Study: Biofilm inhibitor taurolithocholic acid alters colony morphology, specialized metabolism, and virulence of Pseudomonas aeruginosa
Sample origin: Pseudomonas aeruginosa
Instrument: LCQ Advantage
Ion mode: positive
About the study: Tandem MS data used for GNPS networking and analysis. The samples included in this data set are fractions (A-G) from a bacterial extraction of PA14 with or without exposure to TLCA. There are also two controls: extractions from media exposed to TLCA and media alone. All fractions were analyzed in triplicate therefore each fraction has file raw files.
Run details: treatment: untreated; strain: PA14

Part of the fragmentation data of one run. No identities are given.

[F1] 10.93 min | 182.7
126.6 [12]
149.6 [1]
150.6 [1]
154.6 [100]
164.7 [2]
167.6 [2]
182.7 [13]

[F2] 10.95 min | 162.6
54.7 [8]
92.7 [8]
100.4 [10]
106.6 [40]
118.7 [39]
129.6 [6]
130.8 [50]
134.6 [8]
144.6 [17]
145.6 [9]
146.4 [8]
147.7 [13]
148.7 [11]
152.6 [9]
162.7 [100]

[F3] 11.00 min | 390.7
112.6 [3]
148.2 [2]
148.9 [100]
166.6 [47]
259.1 [1]
259.9 [12]
260.6 [12]
277.9 [2]
278.6 [72]

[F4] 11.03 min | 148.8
72.6 [11]
84.7 [3]
115.1 [2]
116.5 [100]
119.8 [3]
120.8 [17]
130.5 [5]
132.7 [2]
134.5 [61]
136.6 [12]
138.3 [3]
148.8 [46]

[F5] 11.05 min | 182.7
98.8 [2]
104.6 [1]
126.6 [11]
154.6 [100]
167.5 [3]
182.7 [11]

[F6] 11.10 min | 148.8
72.6 [15]
102.8 [2]
104.6 [3]
115.3 [11]
116.5 [100]
120.7 [16]
129.9 [5]
130.6 [34]
133.4 [5]
134.5 [58]
138.3 [8]
148.9 [66]

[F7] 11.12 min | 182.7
126.6 [13]
149.8 [1]
154.0 [2]
154.6 [100]
164.7 [3]
182.7 [19]

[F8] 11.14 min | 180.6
94.7 [6]
104.6 [9]
122.8 [6]
134.5 [6]
147.5 [4]
148.5 [49]
149.4 [7]
162.8 [100]
165.7 [6]
166.6 [9]
180.9 [17]

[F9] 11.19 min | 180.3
104.7 [18]
119.7 [3]
120.9 [18]
122.9 [7]
138.6 [22]
148.5 [16]
149.5 [8]
152.9 [7]
161.6 [13]
162.6 [100]
163.5 [7]
165.5 [6]

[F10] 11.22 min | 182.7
98.8 [2]
126.6 [11]
149.5 [1]
154.6 [100]
164.1 [1]
167.8 [1]
168.6 [1]
182.8 [22]

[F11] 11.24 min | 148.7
58.8 [3]
84.8 [4]
116.5 [100]
119.8 [1]
130.6 [8]
133.2 [13]
134.4 [41]
138.5 [4]
148.9 [43]

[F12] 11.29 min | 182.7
126.7 [10]
154.6 [100]
164.6 [3]
167.4 [1]
182.8 [17]

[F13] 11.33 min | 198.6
85.7 [12]
109.9 [2]
110.7 [5]
151.7 [5]
162.7 [43]
165.2 [18]
166.6 [31]
179.5 [100]
180.7 [41]
198.6 [13]

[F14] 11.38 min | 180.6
92.8 [5]
104.7 [24]
122.7 [30]
134.7 [5]
148.5 [46]
149.7 [15]
160.8 [4]
161.6 [18]
162.8 [100]
163.4 [1]
165.8 [8]
166.6 [4]
168.2 [2]
180.9 [25]

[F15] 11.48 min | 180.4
70.8 [18]
98.8 [8]
105.8 [13]
122.5 [12]
134.2 [13]
144.7 [9]
147.7 [8]
148.7 [32]
149.4 [9]
153.0 [31]
154.7 [11]
162.6 [100]
166.5 [4]
180.7 [27]

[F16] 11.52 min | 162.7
83.8 [4]
88.7 [12]
99.5 [12]
100.6 [25]
104.7 [21]
106.6 [50]
116.8 [5]
117.9 [5]
118.7 [8]
130.7 [50]
131.8 [14]
132.7 [9]
134.8 [3]
144.7 [20]
148.6 [39]
162.7 [100]

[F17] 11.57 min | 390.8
112.6 [3]
148.2 [1]
148.8 [100]
163.0 [1]
166.6 [51]
180.5 [2]
259.3 [1]
260.3 [13]
277.0 [2]
278.6 [63]

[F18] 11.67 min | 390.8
112.7 [4]
148.9 [100]
150.4 [1]
166.6 [49]
180.5 [1]
259.2 [2]
260.3 [24]
277.7 [1]
278.6 [67]
369.2 [2]
373.8 [1]

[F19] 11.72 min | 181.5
84.7 [26]
104.4 [29]
122.7 [11]
124.9 [8]
136.3 [8]
148.7 [41]
149.5 [48]
153.7 [5]
162.7 [67]
163.5 [12]
164.8 [61]
166.6 [3]
167.3 [100]
181.8 [54]

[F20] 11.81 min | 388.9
166.5 [29]
256.6 [88]
283.5 [45]
306.7 [4]
326.5 [27]
344.7 [41]
355.8 [39]
356.5 [30]
370.1 [28]
370.9 [100]
374.1 [10]

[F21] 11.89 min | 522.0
300.3 [14]
311.0 [6]
333.7 [5]
346.4 [12]
351.3 [16]
360.3 [3]
377.8 [9]
393.2 [25]
395.7 [33]
409.4 [100]
410.2 [4]
471.9 [14]
474.8 [13]
520.3 [6]

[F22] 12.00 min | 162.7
80.6 [6]
87.6 [9]
88.7 [38]
104.8 [8]
106.6 [72]
116.3 [23]
118.7 [3]
123.6 [18]
129.7 [6]
130.6 [17]
132.9 [18]
143.2 [6]
144.0 [11]
144.9 [29]
148.6 [65]
162.8 [100]

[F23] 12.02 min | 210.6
82.7 [6]
86.6 [7]
114.3 [4]
126.4 [6]
133.7 [8]
148.8 [100]
154.6 [6]
168.6 [8]
178.5 [16]
189.4 [4]
191.8 [11]
192.6 [30]
195.1 [8]
196.4 [7]
207.5 [13]

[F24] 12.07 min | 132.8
85.8 [18]
86.8 [3]
88.6 [17]
100.7 [36]
103.7 [2]
104.6 [4]
113.9 [7]
114.9 [2]
115.7 [5]
117.4 [6]
118.6 [100]
132.6 [26]

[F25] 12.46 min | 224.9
84.8 [22]
132.7 [26]
152.8 [13]
154.9 [38]
159.0 [7]
175.2 [27]
188.8 [48]
192.7 [25]
195.6 [13]
206.7 [100]
222.9 [49]
224.5 [68]

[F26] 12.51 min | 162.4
72.5 [26]
84.7 [10]
88.7 [13]
100.7 [14]
104.7 [44]
106.7 [67]
115.5 [16]
116.5 [11]
118.7 [30]
125.9 [8]
130.5 [90]
131.7 [16]
134.8 [18]
143.8 [17]
144.8 [84]
146.9 [11]
148.6 [100]

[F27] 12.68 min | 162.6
71.7 [5]
74.6 [4]
104.8 [10]
106.5 [83]
109.6 [11]
120.9 [7]
130.4 [8]
131.6 [17]
144.9 [10]
148.4 [24]
162.8 [100]

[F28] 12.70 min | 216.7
68.6 [15]
110.9 [17]
142.8 [20]
146.9 [12]
151.8 [8]
156.8 [1]
159.6 [19]
172.8 [10]
178.7 [5]
184.6 [53]
197.6 [37]
198.6 [100]
201.4 [26]
202.6 [24]
206.5 [8]
216.6 [11]

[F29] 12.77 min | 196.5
71.5 [5]
82.8 [7]
106.7 [5]
112.8 [1]
150.8 [6]
159.7 [5]
162.0 [5]
163.6 [100]
164.7 [14]
168.6 [10]
177.9 [3]
178.7 [5]
181.3 [70]
188.4 [6]

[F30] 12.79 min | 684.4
268.6 [8]
280.8 [9]
358.5 [45]
428.5 [100]
429.8 [5]
454.6 [7]
684.3 [19]

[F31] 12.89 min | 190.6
100.7 [38]
106.7 [35]
116.8 [42]
130.8 [14]
154.6 [44]
158.8 [36]
162.6 [36]
167.7 [4]
170.2 [49]
172.6 [88]
174.7 [22]
178.6 [9]
190.9 [100]

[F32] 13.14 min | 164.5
94.8 [16]
102.9 [6]
108.0 [3]
120.8 [15]
131.4 [5]
132.6 [100]
133.7 [9]
134.7 [24]
136.0 [22]
144.2 [4]
145.4 [10]
149.3 [28]
150.5 [81]
164.6 [15]

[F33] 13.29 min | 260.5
136.0 [10]
200.5 [6]
209.6 [13]
230.4 [16]
234.3 [8]
242.0 [21]
242.6 [60]
245.1 [2]
246.5 [27]
260.5 [100]

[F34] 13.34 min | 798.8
484.7 [80]
580.0 [56]
718.1 [100]
719.2 [7]
734.7 [45]
744.7 [19]
766.4 [33]

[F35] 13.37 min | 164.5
104.7 [54]
106.9 [9]
107.5 [7]
108.6 [7]
119.5 [17]
120.5 [47]
131.9 [30]
132.7 [100]
133.7 [22]
146.8 [20]
149.5 [12]
150.6 [75]
164.8 [88]

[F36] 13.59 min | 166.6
70.5 [12]
92.8 [13]
94.9 [11]
96.8 [4]
104.8 [24]
108.7 [15]
119.7 [19]
122.6 [12]
124.7 [15]
133.6 [28]
134.6 [68]
137.9 [22]
148.7 [59]
151.5 [43]
152.4 [49]
154.5 [14]
166.8 [100]

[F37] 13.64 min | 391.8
112.6 [4]
148.9 [100]
149.8 [4]
162.9 [1]
166.6 [57]
255.9 [1]
256.7 [1]
258.7 [2]
259.6 [7]
260.4 [37]
277.6 [1]
278.6 [99]
317.7 [1]
354.6 [2]
359.8 [2]

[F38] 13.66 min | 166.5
55.8 [5]
80.6 [14]
104.8 [73]
110.8 [13]
118.7 [6]
119.9 [81]
122.7 [7]
132.5 [18]
133.8 [19]
134.6 [75]
138.6 [13]
148.6 [67]
150.2 [37]
151.4 [15]
152.6 [41]
166.7 [100]

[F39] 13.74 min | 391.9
112.5 [7]
148.9 [92]
149.9 [2]
165.8 [2]
166.7 [45]
167.8 [1]
180.6 [1]
259.4 [7]
260.4 [33]
277.5 [2]
278.6 [100]
279.6 [3]

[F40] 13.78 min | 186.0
75.9 [6]
115.9 [18]
135.7 [12]
138.7 [5]
150.5 [12]
153.6 [22]
154.9 [10]
157.8 [5]
166.5 [8]
167.4 [7]
168.7 [100]
171.5 [4]
185.7 [34]

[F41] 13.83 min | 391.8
112.5 [2]
148.8 [91]
149.9 [3]
165.7 [1]
166.6 [43]
180.4 [1]
258.0 [1]
259.0 [4]
259.7 [6]
260.4 [37]
261.4 [1]
277.6 [1]
278.6 [100]
279.7 [4]

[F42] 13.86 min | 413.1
200.6 [1]
247.9 [1]
266.9 [1]
300.8 [1]
335.7 [1]
349.8 [1]
358.0 [3]
359.7 [1]
382.4 [3]
383.7 [1]
385.4 [3]
395.1 [1]
413.0 [100]

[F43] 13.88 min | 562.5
248.9 [15]
306.7 [11]
352.9 [15]
404.8 [9]
413.3 [11]
487.9 [50]
495.8 [16]
501.6 [15]
516.5 [39]
529.8 [10]
530.9 [22]
539.1 [20]
544.0 [33]
544.9 [100]
545.9 [16]
550.8 [41]
555.8 [33]
562.6 [21]

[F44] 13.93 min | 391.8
111.8 [2]
112.6 [5]
148.0 [1]
148.9 [100]
149.9 [4]
163.0 [4]
165.9 [1]
166.6 [51]
167.7 [1]
257.4 [2]
259.2 [2]
260.4 [47]
277.6 [2]
278.6 [99]
279.6 [3]
333.0 [2]
336.7 [1]
391.9 [1]

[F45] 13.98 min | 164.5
89.4 [27]
104.7 [83]
106.7 [14]
108.3 [21]
118.6 [34]
122.7 [31]
123.7 [24]
131.4 [82]
132.6 [100]
133.7 [18]
146.8 [40]
147.6 [33]
148.9 [31]
149.7 [77]
150.4 [36]
164.3 [57]

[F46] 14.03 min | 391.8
110.6 [1]
111.6 [1]
112.6 [4]
148.9 [84]
162.9 [3]
165.8 [1]
166.7 [46]
167.7 [2]
180.6 [2]
258.1 [3]
259.2 [5]
260.3 [46]
277.7 [2]
278.6 [100]
279.6 [6]
313.5 [1]
338.9 [2]
383.0 [1]

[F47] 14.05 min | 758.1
222.6 [6]
244.3 [3]
266.7 [20]
281.0 [12]
295.4 [3]
297.0 [4]
298.5 [83]
354.8 [4]
358.4 [10]
360.7 [5]
368.1 [8]
428.6 [8]
502.7 [100]
522.0 [5]
525.9 [4]
556.8 [9]
587.9 [7]
757.9 [7]

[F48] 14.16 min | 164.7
106.3 [7]
107.9 [6]
120.7 [26]
131.7 [31]
132.6 [100]
134.7 [5]
136.6 [30]
146.6 [10]
149.3 [4]
150.4 [68]
164.8 [81]

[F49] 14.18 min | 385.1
195.1 [7]
213.2 [5]
214.1 [12]
296.1 [7]
327.8 [11]
336.8 [34]
341.7 [100]
353.6 [16]
370.8 [10]
372.0 [12]
376.0 [22]
385.0 [91]

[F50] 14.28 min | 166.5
74.6 [37]
80.5 [21]
104.7 [26]
106.8 [17]
119.7 [100]
120.7 [77]
133.5 [16]
134.7 [45]
148.5 [81]
151.0 [23]
151.6 [25]
152.5 [58]
154.5 [20]

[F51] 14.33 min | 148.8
72.6 [12]
115.8 [18]
116.6 [100]
129.7 [5]
130.8 [6]
134.5 [36]
146.3 [3]
148.7 [79]

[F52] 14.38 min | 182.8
122.7 [2]
126.6 [12]
132.9 [1]
150.5 [1]
153.9 [4]
154.7 [100]
164.8 [2]
182.7 [19]

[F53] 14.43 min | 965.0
489.3 [11]
637.4 [11]
685.8 [7]
782.7 [27]
795.7 [57]
862.1 [38]
867.2 [20]
899.3 [24]
917.7 [100]
923.8 [15]
947.3 [21]

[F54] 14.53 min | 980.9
280.8 [14]
281.8 [15]
294.6 [14]
297.3 [21]
298.4 [16]
299.2 [44]
324.8 [20]
344.2 [28]
354.5 [19]
355.8 [14]
358.5 [36]
359.4 [27]
428.6 [50]
429.7 [60]
432.9 [20]
503.7 [100]
819.9 [14]
963.4 [11]

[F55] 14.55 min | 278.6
148.7 [60]
149.7 [1]
166.6 [9]
182.6 [4]
202.2 [2]
203.3 [8]
204.5 [100]
211.6 [7]
222.9 [7]
246.1 [10]
250.0 [10]
252.3 [8]
260.7 [10]
262.5 [4]
263.4 [13]
264.4 [12]

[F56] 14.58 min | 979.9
280.9 [27]
294.7 [4]
298.3 [36]
312.3 [7]
325.0 [6]
342.1 [6]
354.8 [100]
356.8 [3]
358.5 [64]
368.6 [3]
414.8 [32]
428.5 [99]
502.7 [62]
735.3 [37]
871.8 [18]
979.7 [11]

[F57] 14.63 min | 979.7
280.9 [15]
294.0 [20]
298.4 [28]
325.0 [13]
341.0 [10]
344.8 [33]
354.9 [29]
356.4 [13]
357.9 [40]
358.6 [67]
414.7 [10]
428.6 [100]
502.6 [59]
729.7 [17]
731.8 [16]
935.2 [12]
958.0 [13]
964.0 [9]

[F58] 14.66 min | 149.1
115.2 [7]
115.8 [3]
116.6 [100]
123.5 [5]
130.7 [5]
132.9 [5]
134.4 [30]
148.8 [61]

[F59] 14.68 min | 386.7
244.7 [3]
276.4 [2]
296.9 [4]
300.4 [3]
309.4 [5]
327.2 [3]
340.3 [2]
341.7 [100]
342.8 [12]
343.7 [1]
354.2 [2]
364.7 [3]
368.4 [7]
373.4 [8]
384.9 [1]

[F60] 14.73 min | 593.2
260.6 [40]
330.3 [5]
394.1 [18]
445.9 [14]
480.2 [26]
575.3 [45]
592.9 [100]

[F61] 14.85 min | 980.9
281.9 [28]
295.9 [25]
297.4 [36]
299.4 [21]
325.4 [20]
355.8 [16]
358.4 [98]
359.3 [23]
372.5 [22]
428.9 [72]
429.6 [100]
503.0 [52]
503.8 [33]
724.3 [43]
733.3 [22]
963.1 [31]
965.3 [21]
972.1 [64]

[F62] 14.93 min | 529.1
190.2 [32]
213.4 [27]
244.9 [29]
261.3 [33]
265.3 [37]
284.3 [28]
367.6 [51]
470.4 [38]
481.9 [35]
486.9 [28]
497.5 [41]
505.3 [67]
509.2 [42]
510.9 [34]
519.3 [30]
522.5 [74]
524.6 [64]
529.1 [100]

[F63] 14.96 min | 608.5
228.9 [18]
268.5 [27]
278.1 [16]
284.4 [71]
378.3 [15]
417.4 [46]
427.9 [41]
453.6 [100]
465.9 [6]
482.3 [28]
584.2 [8]
591.1 [28]
592.3 [13]
593.0 [11]
598.9 [69]
599.6 [42]

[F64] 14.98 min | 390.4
120.9 [3]
148.9 [100]
163.0 [2]
166.6 [37]
180.8 [3]
206.6 [2]
227.8 [3]
258.8 [2]
259.9 [2]
260.5 [13]
264.5 [3]
278.7 [67]
300.9 [2]
331.5 [3]
345.4 [2]
371.8 [8]
380.3 [3]
388.8 [4]

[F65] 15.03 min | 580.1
213.1 [39]
229.4 [51]
260.4 [63]
278.6 [40]
280.1 [61]
295.1 [82]
324.2 [43]
327.9 [49]
331.2 [72]
336.9 [44]
365.4 [49]
407.6 [39]
535.0 [39]
551.2 [59]
555.1 [68]
556.2 [40]
570.5 [61]
580.0 [100]

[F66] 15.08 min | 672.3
193.8 [34]
214.6 [13]
228.0 [25]
278.5 [24]
313.9 [100]
427.9 [18]
446.4 [54]
489.0 [17]
501.8 [53]
509.6 [91]
548.9 [43]
586.0 [6]
605.4 [24]
640.6 [29]
645.0 [44]
654.7 [72]
662.9 [47]
667.8 [25]

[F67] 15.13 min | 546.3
189.4 [45]
240.9 [38]
248.6 [41]
264.0 [57]
290.2 [46]
296.9 [69]
348.7 [62]
351.7 [68]
369.5 [38]
377.6 [36]
390.7 [100]
449.4 [43]
470.7 [33]
509.9 [29]
524.9 [34]
537.3 [64]
540.4 [54]
546.0 [27]

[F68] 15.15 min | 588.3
219.8 [20]
336.4 [18]
366.6 [13]
406.2 [100]
503.8 [9]
520.6 [4]
522.1 [64]
527.4 [13]
569.5 [27]
578.5 [61]

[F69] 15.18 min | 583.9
241.8 [17]
286.2 [22]
309.0 [19]
342.3 [18]
347.4 [17]
387.2 [33]
412.3 [29]
433.6 [22]
516.0 [19]
534.1 [24]
539.7 [16]
557.3 [19]
570.8 [36]
574.1 [100]
574.8 [21]
576.8 [63]
578.2 [95]
583.8 [60]

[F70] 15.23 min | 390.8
112.5 [2]
148.8 [100]
149.6 [3]
162.8 [2]
165.7 [2]
166.7 [38]
180.7 [1]
198.1 [3]
205.8 [2]
254.7 [3]
259.5 [5]
260.4 [17]
277.9 [6]
278.7 [78]
281.9 [1]
376.2 [2]

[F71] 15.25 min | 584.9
188.8 [21]
194.3 [26]
221.8 [17]
311.7 [42]
341.7 [20]
368.8 [23]
388.0 [19]
428.5 [15]
443.6 [17]
493.9 [30]
495.6 [15]
511.7 [14]
566.6 [30]
575.3 [46]
576.1 [16]
577.4 [15]
579.1 [100]
584.8 [40]

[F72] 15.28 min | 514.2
166.7 [7]
175.4 [25]
217.6 [30]
236.3 [28]
258.3 [28]
303.7 [13]
316.1 [34]
339.8 [23]
416.1 [15]
458.2 [14]
472.6 [20]
474.3 [8]
483.0 [49]
494.4 [8]
497.9 [6]
499.4 [16]
507.2 [60]
514.1 [100]

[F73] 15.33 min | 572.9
324.7 [32]
339.8 [100]
360.4 [49]
374.7 [65]
461.8 [17]
469.7 [17]
509.1 [12]
519.2 [19]
532.1 [27]
549.2 [37]
552.0 [43]
555.2 [18]
556.5 [18]
558.1 [27]
559.2 [23]
564.0 [44]
565.9 [52]
573.2 [70]

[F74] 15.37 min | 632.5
418.8 [52]
508.6 [100]
529.8 [24]
604.3 [78]
609.7 [30]
613.9 [9]
621.1 [37]
627.4 [9]
632.8 [65]
